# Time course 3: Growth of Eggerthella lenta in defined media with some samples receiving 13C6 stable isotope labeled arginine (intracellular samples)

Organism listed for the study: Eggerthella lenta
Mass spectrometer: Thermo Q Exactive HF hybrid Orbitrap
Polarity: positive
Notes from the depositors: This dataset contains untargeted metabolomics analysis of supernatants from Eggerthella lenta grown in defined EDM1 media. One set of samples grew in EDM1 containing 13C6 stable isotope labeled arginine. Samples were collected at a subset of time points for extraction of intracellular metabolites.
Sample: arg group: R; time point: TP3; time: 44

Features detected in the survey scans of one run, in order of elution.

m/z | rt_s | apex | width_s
60.0640 | 177 | 4.2e4 | 6
80.0496 | 177 | 3.8e4 | 14
99.0137 | 178 | 7.3e4 | 5
214.0474 | 178 | 6.0e4 | 21
180.1382 | 178 | 4.5e4 | 8
74.0848 | 178 | 4.5e4 | 27
153.1024 | 178 | 4.0e4 | 14
214.2037 | 178 | 3.8e4 | 9
214.1502 | 179 | 1.7e5 | 2
366.7984 | 179 | 4.1e4 | 19
214.0343 | 179 | 3.0e5 | 5
182.9388 | 179 | 4.9e4 | 12
343.2121 | 179 | 4.4e4 | 21
214.0299 | 180 | 2.6e5 | 11
197.1683 | 180 | 1.1e5 | 17
196.1560 | 180 | 1.1e5 | 11
437.7968 | 180 | 4.4e4 | 9
271.2747 | 181 | 5.2e5 | 5
313.9291 | 181 | 4.2e4 | 12
179.0642 | 181 | 4.1e4 | 15
100.0394 | 181 | 3.7e4 | 31
198.1769 | 181 | 3.1e5 | 22
182.9777 | 181 | 1.7e5 | 17
182.9763 | 181 | 1.6e5 | 33
214.9775 | 181 | 1.0e5 | 8
213.2074 | 181 | 9.6e4 | 8
209.9459 | 181 | 5.4e4 | 18
119.9753 | 181 | 4.3e4 | 64
146.1177 | 182 | 7.9e4 | 5
99.0138 | 182 | 6.3e4 | 9
141.9895 | 182 | 6.2e4 | 33
318.2641 | 182 | 5.8e4 | 8
145.0973 | 182 | 4.6e4 | 5
218.0911 | 182 | 4.5e4 | 18
140.9667 | 182 | 4.2e4 | 10
125.1075 | 184 | 1.3e5 | 3
300.1994 | 184 | 1.2e5 | 9
214.1190 | 184 | 8.9e4 | 5
138.0842 | 184 | 6.1e4 | 5
258.8861 | 184 | 4.2e4 | 9
198.2006 | 184 | 4.2e4 | 4
97.9650 | 184 | 4.0e4 | 6
449.8144 | 184 | 4.0e4 | 41
141.1024 | 184 | 3.9e4 | 4
196.1615 | 184 | 2.2e5 | 6
214.1124 | 185 | 2.2e5 | 11
138.0851 | 185 | 8.0e4 | 9
214.1293 | 185 | 5.3e4 | 5
182.9696 | 185 | 5.0e4 | 15
599.3902 | 185 | 4.8e4 | 5
110.5219 | 185 | 4.5e4 | 6
214.0704 | 185 | 3.8e5 | 7
90.0551 | 185 | 3.0e5 | 31
214.0336 | 185 | 2.7e5 | 12
196.1803 | 185 | 2.2e5 | 25
196.1527 | 185 | 8.3e4 | 11
196.1192 | 185 | 7.8e4 | 17
182.9401 | 185 | 5.2e4 | 50
138.0814 | 185 | 3.8e4 | 4
214.1431 | 186 | 1.1e5 | 7
214.1371 | 186 | 5.7e4 | 6
178.0354 | 187 | 4.4e4 | 52
196.1897 | 187 | 4.1e4 | 3
214.1464 | 188 | 2.9e5 | 20
198.1957 | 188 | 8.8e4 | 17
272.1857 | 188 | 6.9e4 | 4
78.0423 | 188 | 5.7e4 | 31
238.2275 | 188 | 4.9e4 | 13
482.4058 | 188 | 3.8e4 | 7
165.1137 | 188 | 3.7e4 | 7
302.2887 | 189 | 4.8e5 | 5
118.1227 | 189 | 9.2e4 | 9
214.0604 | 189 | 8.9e4 | 7
198.1744 | 189 | 6.9e4 | 11
139.0978 | 189 | 3.9e4 | 10
214.1238 | 189 | 6.3e4 | 5
194.1584 | 189 | 3.9e4 | 5
214.0301 | 190 | 2.4e5 | 5
213.9741 | 190 | 4.4e4 | 13
99.9694 | 190 | 4.1e4 | 4
140.9667 | 190 | 4.1e4 | 13
214.9774 | 191 | 9.9e4 | 15
213.2074 | 191 | 9.3e4 | 17
184.9894 | 191 | 8.9e4 | 19
192.1598 | 191 | 5.8e4 | 8
214.2048 | 191 | 5.3e4 | 24
99.0135 | 191 | 4.2e4 | 4
176.0740 | 191 | 1.7e5 | 22
240.2328 | 191 | 7.3e4 | 6
183.0319 | 191 | 4.2e4 | 5
181.1700 | 191 | 4.1e4 | 16
141.9909 | 192 | 4.7e4 | 15
404.3008 | 192 | 4.0e4 | 4
74.1086 | 192 | 3.9e4 | 8
187.1440 | 194 | 2.0e5 | 7
214.0669 | 194 | 1.5e5 | 3
60.0446 | 195 | 5.4e5 | 34
160.1334 | 195 | 3.4e5 | 7
234.1152 | 195 | 5.5e4 | 46
139.0887 | 195 | 5.2e4 | 13
197.9800 | 195 | 3.7e4 | 6
209.9459 | 195 | 4.4e4 | 7
394.7929 | 195 | 3.8e4 | 8
87.0918 | 196 | 4.6e5 | 44
196.1804 | 196 | 2.3e5 | 58
215.1047 | 196 | 9.8e4 | 12
196.2207 | 196 | 7.6e4 | 22
313.1436 | 196 | 4.9e4 | 32
200.0744 | 196 | 4.7e4 | 30
208.1541 | 197 | 1.2e5 | 21
174.1279 | 197 | 1.0e5 | 148
99.0136 | 197 | 6.5e4 | 4
214.0504 | 197 | 6.2e4 | 14
237.2324 | 197 | 5.7e4 | 38
77.0390 | 197 | 6.1e5 | 12
214.1263 | 197 | 6.7e4 | 11
141.9997 | 197 | 4.8e4 | 58
214.1191 | 198 | 7.3e4 | 16
215.1050 | 199 | 8.9e4 | 6
217.0980 | 199 | 7.0e4 | 38
99.9689 | 199 | 5.1e4 | 3
214.1122 | 200 | 1.7e5 | 2
245.0963 | 200 | 1.1e5 | 9
96.9611 | 200 | 1.0e5 | 6
220.1181 | 200 | 8.5e4 | 6
214.0638 | 200 | 8.4e4 | 6
198.1768 | 200 | 2.7e5 | 8
114.1279 | 200 | 1.7e5 | 31
142.1591 | 200 | 4.7e4 | 15
260.1511 | 200 | 4.3e4 | 7
130.0652 | 200 | 4.3e4 | 20
181.1700 | 200 | 4.2e4 | 7
182.9758 | 201 | 1.6e5 | 29
196.1205 | 201 | 7.3e4 | 19
233.1220 | 201 | 5.7e4 | 70
223.0543 | 201 | 4.9e4 | 68
394.3528 | 201 | 4.6e4 | 23
309.8951 | 201 | 3.8e4 | 4
214.1089 | 201 | 3.3e5 | 14
141.9524 | 201 | 1.8e5 | 23
214.0670 | 201 | 1.8e5 | 10
148.1122 | 201 | 9.0e4 | 19
196.1868 | 201 | 7.4e4 | 17
141.9693 | 201 | 6.4e4 | 16
99.0137 | 201 | 6.4e4 | 4
214.0388 | 201 | 5.6e4 | 9
100.0394 | 201 | 4.7e4 | 35
462.1468 | 201 | 4.2e4 | 19
97.9648 | 201 | 3.9e4 | 5
99.0917 | 201 | 3.8e4 | 4
170.0813 | 202 | 1.6e5 | 24
237.0060 | 202 | 1.4e5 | 5
359.2366 | 202 | 1.1e5 | 19
144.9753 | 202 | 7.5e4 | 19
127.0868 | 202 | 4.3e4 | 21
99.9687 | 202 | 4.1e4 | 11
110.5219 | 203 | 4.7e4 | 31
72.0809 | 203 | 6.4e5 | 2
214.1294 | 205 | 7.4e4 | 6
214.0703 | 206 | 2.2e5 | 4
117.1105 | 206 | 3.8e4 | 12
96.9610 | 206 | 9.9e4 | 2
215.1051 | 206 | 9.0e4 | 5
77.0390 | 207 | 6.2e5 | 10
121.0398 | 207 | 1.0e5 | 8
200.1644 | 207 | 9.5e4 | 20
198.1959 | 207 | 8.8e4 | 20
196.2179 | 207 | 6.1e4 | 7
110.0602 | 207 | 4.6e4 | 65
124.1123 | 207 | 4.5e4 | 16
343.2122 | 207 | 4.5e4 | 30
213.9680 | 207 | 4.5e4 | 11
119.9752 | 207 | 4.3e4 | 9
193.1056 | 207 | 4.2e4 | 20
115.9642 | 207 | 1.0e5 | 63
214.0335 | 208 | 2.8e5 | 20
300.1990 | 208 | 2.8e5 | 5
196.1560 | 208 | 1.1e5 | 17
215.1047 | 208 | 1.0e5 | 5
231.1300 | 208 | 6.8e4 | 7
228.0082 | 208 | 4.8e4 | 27
184.5398 | 208 | 3.7e4 | 13
198.1769 | 209 | 2.6e5 | 6
214.0637 | 209 | 1.0e5 | 10
214.1327 | 209 | 5.6e4 | 10
99.0136 | 209 | 5.5e4 | 2
214.0534 | 209 | 5.4e4 | 5
314.0145 | 209 | 4.0e4 | 7
140.9667 | 209 | 5.3e4 | 11
94.0653 | 209 | 5.2e4 | 11
144.9626 | 210 | 4.1e4 | 56
77.0390 | 210 | 5.9e5 | 14
214.1489 | 210 | 2.6e5 | 8
213.2129 | 211 | 1.2e5 | 11
137.1075 | 211 | 6.7e4 | 15
218.0912 | 211 | 5.0e4 | 38
238.1233 | 211 | 4.4e4 | 4
214.0477 | 211 | 4.3e4 | 4
80.0496 | 211 | 4.2e4 | 30
135.1144 | 211 | 3.9e4 | 3
90.0551 | 212 | 3.2e5 | 52
144.9889 | 212 | 7.6e4 | 23
140.1435 | 212 | 5.0e4 | 12
313.9291 | 212 | 4.1e4 | 9
60.0446 | 212 | 5.1e5 | 22
184.9894 | 212 | 9.6e4 | 9
214.1261 | 212 | 7.6e4 | 10
141.9287 | 212 | 5.2e4 | 14
99.0137 | 213 | 6.5e4 | 5
106.0498 | 213 | 4.0e4 | 4
141.1025 | 213 | 3.7e4 | 23
96.9611 | 213 | 1.1e5 | 13
209.9460 | 213 | 5.3e4 | 39
140.9667 | 213 | 5.1e4 | 3
437.7967 | 213 | 4.7e4 | 19
230.2475 | 213 | 4.5e4 | 12
206.0668 | 213 | 4.1e4 | 9
112.9559 | 214 | 1.5e5 | 27
197.1683 | 214 | 9.2e4 | 7
214.0547 | 214 | 8.8e4 | 2
214.1191 | 214 | 8.5e4 | 8
407.8230 | 214 | 4.6e4 | 26
196.1904 | 214 | 3.8e4 | 6
183.9853 | 215 | 1.9e5 | 3
196.1178 | 215 | 7.8e4 | 13
366.7982 | 215 | 4.7e4 | 18
88.1122 | 215 | 5.0e5 | 11
159.1211 | 215 | 1.9e5 | 244
99.0554 | 215 | 5.8e4 | 13
184.1336 | 215 | 4.5e4 | 21
156.1385 | 216 | 3.6e5 | 16
141.9481 | 216 | 5.5e4 | 6
99.0138 | 216 | 5.0e4 | 7
74.0924 | 216 | 3.7e4 | 23
214.1458 | 216 | 2.9e5 | 11
231.1296 | 217 | 4.9e4 | 4
179.0643 | 217 | 4.3e4 | 48
214.9775 | 218 | 7.9e4 | 7
140.9667 | 218 | 5.0e4 | 7
213.9749 | 219 | 4.7e4 | 20
213.9674 | 219 | 3.7e4 | 12
253.1916 | 219 | 1.2e5 | 9
214.1225 | 220 | 8.5e4 | 9
182.9685 | 220 | 4.8e4 | 7
75.0999 | 221 | 5.1e5 | 34
214.1122 | 221 | 1.8e5 | 18
158.0241 | 221 | 9.6e4 | 5
198.1960 | 221 | 7.8e4 | 7
214.0488 | 221 | 5.0e4 | 3
74.0847 | 221 | 4.0e4 | 21
198.1769 | 222 | 2.6e5 | 7
214.1496 | 222 | 2.3e5 | 9
196.1599 | 222 | 2.3e5 | 66
196.1207 | 222 | 7.0e4 | 9
196.2218 | 222 | 7.0e4 | 12
144.9756 | 222 | 6.0e4 | 5
194.1181 | 222 | 4.8e4 | 21
355.8767 | 222 | 4.6e4 | 31
210.1849 | 222 | 4.2e4 | 28
405.8243 | 222 | 4.1e4 | 17
214.0308 | 222 | 2.9e5 | 15
216.0811 | 222 | 1.2e5 | 5
197.1680 | 222 | 1.0e5 | 6
316.2121 | 222 | 5.8e4 | 5
277.8604 | 222 | 5.3e4 | 60
99.9691 | 222 | 5.2e4 | 4
176.1438 | 222 | 4.5e4 | 43
258.8860 | 222 | 3.8e4 | 10
196.1615 | 223 | 2.7e5 | 9
99.9481 | 223 | 4.0e4 | 16
141.9537 | 223 | 1.7e5 | 7
158.0196 | 223 | 5.3e4 | 5
214.0570 | 224 | 5.7e4 | 3
201.9762 | 224 | 5.0e4 | 10
183.0011 | 224 | 4.6e4 | 13
96.9611 | 225 | 9.7e4 | 5
198.1730 | 225 | 5.2e4 | 5
197.1681 | 225 | 7.8e4 | 3
214.1448 | 226 | 2.3e5 | 3
214.1122 | 226 | 1.9e5 | 10
214.0640 | 226 | 1.5e5 | 11
255.0062 | 226 | 9.0e4 | 9
196.1521 | 226 | 8.2e4 | 14
229.2000 | 226 | 4.8e4 | 9
214.2036 | 226 | 4.6e4 | 16
182.1538 | 226 | 4.1e4 | 31
192.1020 | 226 | 2.6e5 | 209
213.9803 | 226 | 2.2e5 | 7
196.1560 | 226 | 1.0e5 | 12
215.1046 | 226 | 9.7e4 | 9
459.8354 | 226 | 4.1e4 | 9
169.1702 | 226 | 3.9e4 | 47
99.9691 | 226 | 3.9e4 | 3
359.9103 | 227 | 1.0e5 | 7
214.9777 | 227 | 8.9e4 | 15
213.2074 | 227 | 8.6e4 | 4
144.9886 | 227 | 6.6e4 | 8
320.2798 | 227 | 6.3e4 | 6
140.9667 | 227 | 4.6e4 | 12
460.2700 | 227 | 4.5e4 | 30
177.9801 | 227 | 4.4e4 | 46
99.0138 | 228 | 6.2e4 | 10
214.2109 | 228 | 4.0e4 | 14
77.0390 | 228 | 5.5e5 | 5
214.1473 | 228 | 2.7e5 | 8
141.9522 | 228 | 1.6e5 | 15
217.0980 | 228 | 5.3e4 | 14
184.9894 | 229 | 8.3e4 | 5
338.3420 | 229 | 6.4e4 | 37
141.9895 | 229 | 6.2e4 | 12
394.3526 | 229 | 5.4e4 | 27
197.0015 | 229 | 5.1e4 | 20
178.0354 | 229 | 4.1e4 | 37
92.0370 | 229 | 4.9e5 | 60
214.1190 | 229 | 1.0e5 | 7
198.1960 | 229 | 7.7e4 | 22
231.1302 | 229 | 6.1e4 | 14
449.8145 | 229 | 4.8e4 | 51
214.0336 | 230 | 2.8e5 | 4
198.1769 | 230 | 2.8e5 | 16
228.0082 | 231 | 4.0e4 | 6
243.2075 | 232 | 1.1e5 | 8
198.1952 | 232 | 7.8e4 | 10
160.1333 | 233 | 5.0e4 | 10
193.1428 | 233 | 3.7e4 | 7
124.0395 | 233 | 5.6e4 | 8
197.1683 | 234 | 1.0e5 | 17
77.0390 | 235 | 5.3e5 | 5
214.1123 | 235 | 2.2e5 | 5
331.9155 | 235 | 1.1e5 | 40
214.1236 | 235 | 9.5e4 | 10
99.0136 | 235 | 5.1e4 | 3
99.9691 | 235 | 4.5e4 | 9
140.9667 | 235 | 4.3e4 | 4
336.3112 | 235 | 3.9e4 | 12
183.0007 | 236 | 4.3e4 | 11
214.0336 | 237 | 3.0e5 | 5
141.9523 | 237 | 1.3e5 | 12
214.0536 | 237 | 1.2e5 | 6
441.7885 | 237 | 1.2e5 | 11
214.1296 | 237 | 7.5e4 | 10
74.0848 | 237 | 4.8e4 | 20
201.9763 | 237 | 4.8e4 | 4
436.8192 | 238 | 6.1e4 | 11
141.1105 | 238 | 6.0e4 | 6
277.8604 | 238 | 5.8e4 | 18
228.2331 | 238 | 5.1e4 | 6
141.1024 | 238 | 3.7e4 | 18
214.0638 | 239 | 1.3e5 | 5
196.1528 | 239 | 8.5e4 | 17
140.1072 | 240 | 4.2e5 | 11
128.1072 | 240 | 1.7e5 | 10
183.9852 | 240 | 1.1e5 | 7
184.9895 | 240 | 8.2e4 | 8
144.9886 | 240 | 6.1e4 | 10
231.1297 | 240 | 5.9e4 | 6
140.9667 | 240 | 4.6e4 | 10
77.9989 | 240 | 4.2e4 | 13
437.7962 | 240 | 4.0e4 | 4
214.1439 | 241 | 1.8e5 | 8
182.9766 | 241 | 1.6e5 | 48
196.1181 | 241 | 7.0e4 | 18
110.5219 | 241 | 5.3e4 | 8
99.9690 | 241 | 5.0e4 | 10
196.1502 | 241 | 5.0e4 | 5
278.1857 | 242 | 7.3e4 | 5
182.9397 | 243 | 5.0e4 | 36
162.0585 | 243 | 1.4e5 | 32
190.1435 | 243 | 8.4e4 | 6
336.3114 | 243 | 4.0e4 | 11
214.2113 | 244 | 4.5e4 | 7
206.0668 | 244 | 4.1e4 | 11
260.2589 | 244 | 6.5e4 | 8
214.2036 | 244 | 5.0e4 | 13
213.9679 | 244 | 3.8e4 | 4
215.1051 | 245 | 9.1e4 | 6
146.0966 | 245 | 4.7e4 | 17
214.1293 | 245 | 5.3e4 | 5
181.1701 | 246 | 4.8e4 | 12
181.1389 | 246 | 4.2e4 | 15
432.2382 | 246 | 3.9e4 | 8
198.2366 | 246 | 3.9e4 | 42
214.1089 | 247 | 2.8e5 | 3
198.1769 | 247 | 2.3e5 | 8
214.0672 | 247 | 2.2e5 | 6
214.9774 | 247 | 8.2e4 | 2
196.1867 | 247 | 6.5e4 | 4
60.0576 | 247 | 3.9e4 | 5
140.9666 | 248 | 4.7e4 | 6
196.1805 | 248 | 2.1e5 | 37
112.1122 | 248 | 9.6e4 | 100
144.9888 | 248 | 6.2e4 | 9
193.1056 | 248 | 4.4e4 | 39
114.1279 | 249 | 1.8e5 | 56
231.1299 | 249 | 6.0e4 | 5
218.0912 | 249 | 4.5e4 | 21
214.1230 | 251 | 9.8e4 | 17
228.0083 | 251 | 4.5e4 | 16
239.1757 | 252 | 4.9e5 | 9
147.0766 | 252 | 2.1e5 | 5
